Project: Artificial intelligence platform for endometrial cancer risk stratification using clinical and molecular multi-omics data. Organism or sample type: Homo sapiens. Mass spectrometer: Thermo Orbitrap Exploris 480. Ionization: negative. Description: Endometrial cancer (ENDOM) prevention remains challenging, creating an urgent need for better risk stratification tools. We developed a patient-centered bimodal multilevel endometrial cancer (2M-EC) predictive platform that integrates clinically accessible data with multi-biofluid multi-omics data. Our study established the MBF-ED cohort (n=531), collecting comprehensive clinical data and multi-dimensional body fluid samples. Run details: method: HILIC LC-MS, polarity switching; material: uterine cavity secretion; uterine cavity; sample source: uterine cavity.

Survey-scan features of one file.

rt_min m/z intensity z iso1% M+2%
4.64 241.039 6.8e5 - - -
4.64 117.019 4.3e5 - - -
4.64 221.067 4.1e5 - - -
4.64 221.155 3.9e5 - - -
4.64 433.150 3.8e5 - - -
4.64 283.130 3.5e5 - - -
4.64 118.066 3.3e5 - - -
4.64 310.174 2.9e5 - - -
4.64 470.178 2.6e5 - - -
4.65 144.046 2.1e6 - - -
4.65 187.109 2.1e6 1 9 -
4.65 225.065 1.2e6 1 14 -
4.65 285.086 9.7e5 - - -
4.65 253.135 7.3e5 - - -
4.65 300.039 7.2e5 - - -
4.65 428.167 6.2e5 - - -
4.65 394.138 4.4e5 - - -
4.65 288.060 3.5e5 - - -
4.65 172.041 3.4e5 - - -
4.65 754.956 3.3e5 - - -
4.65 159.093 3.0e5 - - -
4.66 103.040 1.6e6 - - -
4.66 89.021 2.6e5 - - -
4.68 201.124 3.0e6 1 11 -
4.68 146.061 2.3e6 1 10 -
4.68 207.078 1.8e6 - - -
4.68 366.215 7.9e5 - - -
4.68 431.178 4.6e5 - - -
4.68 289.081 3.5e5 - - -
4.68 125.036 2.7e5 - - -
4.69 130.082 1.3e6 - - -
4.69 317.148 1.1e6 1 19 -
4.69 298.141 7.9e5 - - -
4.69 295.140 6.2e5 - - -
4.69 328.152 5.6e5 - - -
4.69 356.159 4.5e5 - - -
4.69 173.093 4.1e5 - - -
4.69 253.144 3.5e5 - - -
4.69 333.122 3.3e5 - - -
4.69 360.154 2.9e5 - - -
4.69 512.151 2.8e5 - - -
4.69 308.187 2.7e5 - - -
4.69 150.042 2.7e5 - - -
4.71 157.062 1.9e6 1 7 -
4.71 131.084 9.8e5 - - -
4.71 130.078 6.6e5 - - -
4.71 339.166 6.0e5 - - -
4.71 260.072 3.6e5 - - -
4.72 184.073 2.7e6 1 8 5
4.72 215.033 1.4e6 - - -
4.72 258.075 1.2e6 - - -
4.72 113.072 9.6e5 - - -
4.72 243.160 8.0e5 - - -
4.72 364.087 5.1e5 1 26 -
4.72 158.082 3.9e5 - - -
4.72 417.100 3.5e5 - - -
4.72 340.043 3.0e5 - - -
4.73 383.161 2.1e6 1 25 -
4.73 217.119 1.7e6 1 11 -
4.73 222.098 1.5e6 - - -
4.73 146.046 1.1e6 - - -
4.73 539.250 7.7e5 1 35 -
4.73 343.199 5.7e5 - - -
4.73 435.161 5.4e5 - - -
4.73 217.030 5.1e5 - - -
4.73 337.156 4.5e5 - - -
4.73 185.057 4.5e5 - - -
4.73 70.139 4.0e5 - - -
4.73 99.009 3.5e5 - - -
4.74 75.009 2.6e6 - - -
4.74 299.138 1.3e6 - - -
4.74 228.064 9.2e5 - - -
4.74 112.040 9.0e5 - - -
4.74 825.821 7.6e5 - - -
4.74 653.223 7.5e5 1 51 -
4.74 261.055 6.2e5 - - -
4.74 383.192 5.5e5 - - -
4.74 188.046 5.1e5 - - -
4.74 80.917 4.9e5 - - -
4.74 251.114 4.1e5 - - -
4.74 78.919 3.9e5 - - -
4.74 242.101 3.7e5 - - -
4.74 669.197 3.6e5 - - -
4.74 581.241 3.5e5 - - -
4.74 365.167 3.4e5 - - -
4.74 447.172 3.1e5 - - -
4.75 302.172 1.2e6 1 17 -
4.75 417.236 7.2e5 1 24 -
4.75 172.062 6.6e5 - - -
4.75 113.036 3.2e5 - - -
4.75 868.853 2.8e5 - - -
4.76 126.020 1.4e6 - - -
4.76 116.035 1.0e6 - - -
4.76 454.231 3.8e5 1 37 -
4.77 98.025 3.4e6 - - -
4.77 787.847 8.4e5 1 20 -
4.77 258.146 6.6e5 - - -
4.77 442.231 6.0e5 1 24 -
4.77 152.996 5.7e5 - - -
4.77 645.256 4.4e5 1 30 -
